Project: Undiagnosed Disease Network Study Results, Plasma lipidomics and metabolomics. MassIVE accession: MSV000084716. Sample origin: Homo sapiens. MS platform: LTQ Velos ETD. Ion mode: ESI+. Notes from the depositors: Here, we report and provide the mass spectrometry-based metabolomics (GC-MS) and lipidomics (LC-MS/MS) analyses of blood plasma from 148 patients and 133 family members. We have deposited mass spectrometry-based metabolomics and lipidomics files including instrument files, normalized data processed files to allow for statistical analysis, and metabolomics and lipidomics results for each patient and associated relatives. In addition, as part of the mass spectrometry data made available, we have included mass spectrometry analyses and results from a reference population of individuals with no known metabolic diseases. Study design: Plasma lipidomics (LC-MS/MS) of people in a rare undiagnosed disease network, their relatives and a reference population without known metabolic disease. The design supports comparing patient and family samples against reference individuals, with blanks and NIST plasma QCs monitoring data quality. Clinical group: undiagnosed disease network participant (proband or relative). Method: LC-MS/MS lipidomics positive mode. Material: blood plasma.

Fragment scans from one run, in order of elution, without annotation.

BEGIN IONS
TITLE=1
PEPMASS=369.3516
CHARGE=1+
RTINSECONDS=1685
135.1355 50
147.0811 48
149.1355 31
161.1136 68
175.1642 39
189.1624 47
203.1832 47
215.1730 31
233.2154 62
243.2327 100
257.2113 51
259.2471 59
273.2690 40
287.2634 67
END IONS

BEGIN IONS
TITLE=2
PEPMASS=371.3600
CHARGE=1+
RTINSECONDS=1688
135.1074 7
162.1445 10
204.1975 9
234.2379 9
244.2440 16
245.2234 12
258.2273 9
259.2424 15
260.2614 8
261.3197 9
274.3069 7
275.3038 8
289.3390 10
371.3644 100
END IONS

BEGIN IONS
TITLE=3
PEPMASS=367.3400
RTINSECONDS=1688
159.1202 81
161.1126 70
173.2023 41
201.1776 50
213.2004 38
227.1369 62
241.1963 100
255.1804 97
257.2755 50
259.3000 41
283.2104 43
285.2180 55
311.2532 54
349.2201 38
END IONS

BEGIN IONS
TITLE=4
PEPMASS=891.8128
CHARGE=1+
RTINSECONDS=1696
563.5335 22
578.6750 19
592.6971 21
593.6542 34
603.6686 100
604.8438 24
607.8284 28
608.8469 41
609.7584 54
635.7366 25
856.3747 19
873.3005 53
874.1769 99
874.9977 37
END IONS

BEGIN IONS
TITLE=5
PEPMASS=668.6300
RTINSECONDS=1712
283.3023 15
311.3038 18
369.4126 44
370.4059 100
371.4118 63
436.1055 11
650.7289 24
651.7513 7
660.0726 3
END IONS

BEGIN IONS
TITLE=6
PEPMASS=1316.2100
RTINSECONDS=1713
734.4824 15
908.0860 19
1102.4764 9
1170.0479 24
1189.5513 18
1201.6288 50
1226.3761 15
1258.7380 20
1267.2336 47
1269.9362 25
1282.3110 10
1297.3866 37
1298.3740 100
1299.0110 25
END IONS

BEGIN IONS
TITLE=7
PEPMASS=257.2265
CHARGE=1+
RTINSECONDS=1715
81.0877 7
109.0829 8
121.0947 25
133.0969 10
135.0893 45
147.0993 53
149.1346 36
161.1433 76
163.1274 9
175.1599 100
187.2114 19
201.1847 48
215.1942 14
229.2162 9
END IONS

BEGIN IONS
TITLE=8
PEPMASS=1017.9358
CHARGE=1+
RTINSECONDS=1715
243.1972 3
287.2177 2
369.3530 100
493.4841 8
565.5109 7
647.6165 27
649.6178 57
661.7598 2
729.6733 4
737.7075 3
END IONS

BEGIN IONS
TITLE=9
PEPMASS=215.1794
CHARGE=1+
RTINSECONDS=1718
119.0766 67
121.1047 59
131.1461 16
133.1128 78
145.1195 51
159.1519 100
169.0659 2
173.1978 71
187.1620 99
197.1684 3
198.2227 4
END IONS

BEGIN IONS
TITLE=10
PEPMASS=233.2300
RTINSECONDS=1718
71.0951 3
81.1009 17
95.1213 31
107.1229 21
109.0879 31
121.1369 36
123.1139 38
135.1187 25
137.1169 27
149.1450 74
151.1853 21
163.1593 76
177.2236 100
END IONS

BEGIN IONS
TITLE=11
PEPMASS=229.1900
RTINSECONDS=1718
95.1156 21
107.0837 13
109.0788 10
119.0899 35
121.0529 37
133.0849 61
135.0590 55
145.1197 22
147.1630 90
149.1922 18
159.0957 67
173.1385 100
187.1038 61
201.1543 68
END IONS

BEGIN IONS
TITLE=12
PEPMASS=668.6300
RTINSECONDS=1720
311.2925 4
369.3471 45
370.3390 100
371.3668 69
436.0457 3
610.4578 2
650.4434 9
651.6243 11
END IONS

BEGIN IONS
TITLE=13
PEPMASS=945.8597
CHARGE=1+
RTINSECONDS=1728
601.6237 18
602.4904 15
604.6689 9
645.6406 23
646.8094 24
647.6416 10
648.6498 20
672.7154 12
884.9991 12
885.8177 63
887.9014 14
927.6606 45
928.8831 37
945.8681 100
END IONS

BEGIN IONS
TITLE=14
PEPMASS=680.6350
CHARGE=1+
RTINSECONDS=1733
383.3797 100
397.3730 2
422.3432 2
551.4791 4
567.4080 2
593.4133 4
620.5017 3
621.5118 3
623.6371 3
624.4407 6
645.4969 3
662.6710 23
663.6543 17
672.2285 5
END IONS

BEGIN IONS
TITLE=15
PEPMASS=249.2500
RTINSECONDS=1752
118.1140 28
132.1015 100
231.1844 8
END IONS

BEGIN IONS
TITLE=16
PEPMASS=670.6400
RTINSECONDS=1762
283.2815 15
303.2358 35
311.3032 15
369.3798 19
371.3482 34
482.3245 11
541.4153 11
583.5061 9
611.5288 10
612.6280 19
627.5375 10
635.2188 21
652.6724 100
653.5822 31
END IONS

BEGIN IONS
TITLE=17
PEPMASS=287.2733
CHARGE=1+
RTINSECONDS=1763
121.0954 21
147.1282 27
149.1606 24
161.1298 46
165.1443 15
175.1980 100
177.1402 26
179.1883 15
189.1693 52
191.1720 37
203.2042 62
205.2099 36
217.2112 44
231.2570 68
END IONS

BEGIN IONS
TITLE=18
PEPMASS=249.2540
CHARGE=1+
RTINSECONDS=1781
118.1330 30
132.1134 100
231.2318 9
END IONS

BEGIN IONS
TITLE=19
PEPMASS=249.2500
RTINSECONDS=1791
118.1443 29
132.1349 100
231.1206 11
END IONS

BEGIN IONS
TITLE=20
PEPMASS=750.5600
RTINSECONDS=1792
283.3474 14
493.4521 14
620.5452 21
626.6987 21
662.4733 18
665.4876 23
689.8109 17
690.5787 53
692.6149 46
714.6657 22
715.6650 22
731.9133 26
732.8329 100
733.7016 19
END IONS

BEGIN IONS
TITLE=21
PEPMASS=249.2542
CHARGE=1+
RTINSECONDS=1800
118.1385 29
132.1433 100
207.1621 2
231.1746 10
END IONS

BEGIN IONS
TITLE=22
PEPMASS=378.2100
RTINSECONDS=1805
99.1375 14
115.0958 14
123.1243 9
195.1687 12
248.1146 12
317.3721 11
318.2863 35
319.2086 23
320.1640 16
332.2433 13
342.2591 11
343.1696 19
360.3066 100
361.2805 43
END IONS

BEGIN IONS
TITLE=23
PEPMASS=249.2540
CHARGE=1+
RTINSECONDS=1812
118.1231 32
132.1527 100
189.1291 2
203.1992 2
231.1685 10
END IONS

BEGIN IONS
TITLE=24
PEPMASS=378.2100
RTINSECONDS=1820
97.1349 10
99.0964 10
101.0656 11
115.1054 14
157.1239 16
248.1457 11
292.9560 14
318.1263 45
319.1364 24
320.2553 31
342.3181 15
343.2050 12
360.2701 100
361.1569 48
END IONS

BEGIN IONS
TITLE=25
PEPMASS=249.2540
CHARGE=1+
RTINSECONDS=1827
118.1379 29
132.1391 100
189.2051 3
207.1708 2
231.1656 10
END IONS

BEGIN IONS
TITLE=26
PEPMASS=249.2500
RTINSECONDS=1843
118.1245 31
132.0934 100
203.2392 3
231.1671 10
END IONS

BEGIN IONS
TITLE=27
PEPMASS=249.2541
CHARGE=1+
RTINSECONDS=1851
118.1008 28
132.1043 100
189.0952 2
231.1632 9
END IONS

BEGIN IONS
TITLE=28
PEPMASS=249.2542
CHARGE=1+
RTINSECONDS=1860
132.1538 100
189.1895 2
207.1309 2
231.1711 11
END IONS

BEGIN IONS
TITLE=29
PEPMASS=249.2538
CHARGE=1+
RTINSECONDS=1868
118.1120 31
132.1465 100
231.1295 10
END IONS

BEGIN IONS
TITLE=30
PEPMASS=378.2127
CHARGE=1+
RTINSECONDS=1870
97.1264 19
98.9992 24
101.0991 15
113.0803 11
141.1693 11
157.0595 11
248.1491 16
293.2008 12
318.1639 42
319.1600 21
342.3015 11
343.2026 10
360.2492 100
361.2682 78
END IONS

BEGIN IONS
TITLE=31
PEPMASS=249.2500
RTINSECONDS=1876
118.0823 32
132.1312 100
207.0891 2
231.1494 11
END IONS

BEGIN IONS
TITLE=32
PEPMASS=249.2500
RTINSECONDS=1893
118.1333 27
132.1171 100
189.0775 2
207.0529 2
231.1089 10
END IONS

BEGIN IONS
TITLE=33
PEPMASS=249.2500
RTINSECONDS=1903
118.1583 28
132.1415 100
189.1171 2
203.1431 2
231.1349 11
END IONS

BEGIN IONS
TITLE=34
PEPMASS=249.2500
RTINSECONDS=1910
118.1044 28
132.1393 100
231.1391 8
END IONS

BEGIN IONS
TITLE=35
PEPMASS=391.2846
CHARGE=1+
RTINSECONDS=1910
71.0905 11
113.1299 25
114.0899 8
148.9914 59
149.9900 31
167.0793 13
262.2091 11
279.0718 32
280.1092 53
332.1305 8
357.1765 6
374.0961 34
375.1679 21
391.2820 100
END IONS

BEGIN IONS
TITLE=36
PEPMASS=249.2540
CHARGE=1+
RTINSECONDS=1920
118.0957 28
132.1296 100
189.1703 3
231.2033 9
END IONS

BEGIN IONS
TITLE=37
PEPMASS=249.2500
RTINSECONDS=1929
118.0911 30
132.1227 100
189.0659 2
231.1351 11
END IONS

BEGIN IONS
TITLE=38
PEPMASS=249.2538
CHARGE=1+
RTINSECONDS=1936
118.1380 31
132.1232 100
189.1048 2
203.1041 2
207.1250 2
231.1977 9
END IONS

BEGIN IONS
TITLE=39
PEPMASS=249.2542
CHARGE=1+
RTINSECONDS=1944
118.1413 30
132.1038 100
231.0887 10
END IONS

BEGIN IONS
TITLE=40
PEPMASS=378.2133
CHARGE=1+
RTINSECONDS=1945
97.0646 96
99.0443 100
101.0594 59
115.0755 53
141.0900 64
142.1010 65
185.0605 45
198.1588 50
246.0046 48
318.1656 52
355.7788 53
360.2595 75
360.3018 46
END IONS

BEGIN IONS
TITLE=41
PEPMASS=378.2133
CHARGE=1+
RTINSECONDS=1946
97.0964 17
99.0791 16
115.1237 11
247.9431 18
293.1721 8
315.2233 9
318.1674 27
319.1826 20
320.1453 18
336.3640 11
342.2531 10
343.1415 11
360.2344 100
361.2037 48
END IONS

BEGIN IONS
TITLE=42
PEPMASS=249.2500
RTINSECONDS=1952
118.1213 31
132.1490 100
231.1300 12
END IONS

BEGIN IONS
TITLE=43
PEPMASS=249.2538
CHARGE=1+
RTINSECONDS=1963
118.1471 30
132.1517 100
231.1828 9
END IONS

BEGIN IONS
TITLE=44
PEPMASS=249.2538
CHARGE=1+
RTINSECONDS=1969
118.1149 32
132.1309 100
203.1762 2
231.1717 8
END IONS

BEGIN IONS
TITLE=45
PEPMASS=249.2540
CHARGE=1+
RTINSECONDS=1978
118.1132 27
132.1124 100
189.1209 2
203.1317 2
231.1129 10
END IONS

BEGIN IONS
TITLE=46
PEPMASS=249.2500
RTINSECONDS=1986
118.1000 29
132.1229 100
231.1614 11
END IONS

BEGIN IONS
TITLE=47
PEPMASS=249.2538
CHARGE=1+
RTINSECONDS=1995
118.1501 30
132.1652 100
203.2162 3
231.1809 10
END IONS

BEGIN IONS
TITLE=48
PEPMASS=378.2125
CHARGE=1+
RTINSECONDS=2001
99.0409 14
115.0957 17
123.1217 13
157.2044 11
248.1180 13
290.2351 11
318.3622 31
319.2099 19
320.1629 12
334.2119 15
336.4160 11
342.1620 12
360.3019 100
361.1360 43
END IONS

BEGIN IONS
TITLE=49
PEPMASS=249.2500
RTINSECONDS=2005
118.1366 30
132.1138 100
189.2068 2
231.1665 12
END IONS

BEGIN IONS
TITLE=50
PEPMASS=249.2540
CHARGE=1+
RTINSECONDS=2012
118.1102 30
132.1240 100
203.1834 2
231.1630 8
END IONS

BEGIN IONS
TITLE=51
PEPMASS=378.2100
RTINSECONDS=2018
99.1121 26
101.0859 10
115.0378 16
123.1090 14
248.2121 15
290.3030 13
292.8458 20
318.1635 44
319.1739 32
320.2368 12
342.2113 16
343.2630 13
360.2516 100
361.1758 72
END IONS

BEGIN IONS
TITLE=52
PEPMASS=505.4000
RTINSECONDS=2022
375.3299 3
391.2036 2
405.4548 2
417.2797 4
431.4008 2
445.3283 11
446.4135 2
447.3293 7
461.4845 3
469.3638 3
487.3645 22
488.3569 12
496.7871 2
505.4016 100
END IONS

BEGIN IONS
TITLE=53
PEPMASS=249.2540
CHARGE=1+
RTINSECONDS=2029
118.1323 29
132.1071 100
189.2022 3
231.1743 10
END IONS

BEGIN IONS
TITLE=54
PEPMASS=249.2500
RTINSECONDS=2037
118.1042 24
132.1066 100
189.1752 2
191.0714 2
203.1813 2
231.1222 9
END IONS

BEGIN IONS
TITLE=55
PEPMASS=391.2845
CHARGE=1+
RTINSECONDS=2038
71.1022 14
113.1000 20
114.0840 12
148.9856 67
150.0101 29
167.0346 12
261.2188 7
262.2083 13
279.1571 23
280.1341 49
332.2432 13
374.3761 31
375.2825 18
391.2796 100
END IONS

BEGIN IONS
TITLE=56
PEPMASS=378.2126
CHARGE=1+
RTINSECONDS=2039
97.0649 74
99.0440 72
113.0600 66
123.0808 72
135.1180 45
141.0915 68
149.1378 40
290.1603 44
307.1978 50
318.2046 69
320.1432 41
335.8325 53
341.9831 46
360.2462 100
END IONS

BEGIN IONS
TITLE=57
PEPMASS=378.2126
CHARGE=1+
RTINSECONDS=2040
99.1342 14
115.1489 12
141.1617 11
157.1638 15
248.0615 20
290.2920 13
318.1726 40
319.2387 34
320.2134 15
334.2088 10
342.2072 12
343.2961 18
360.2296 100
361.2589 50
END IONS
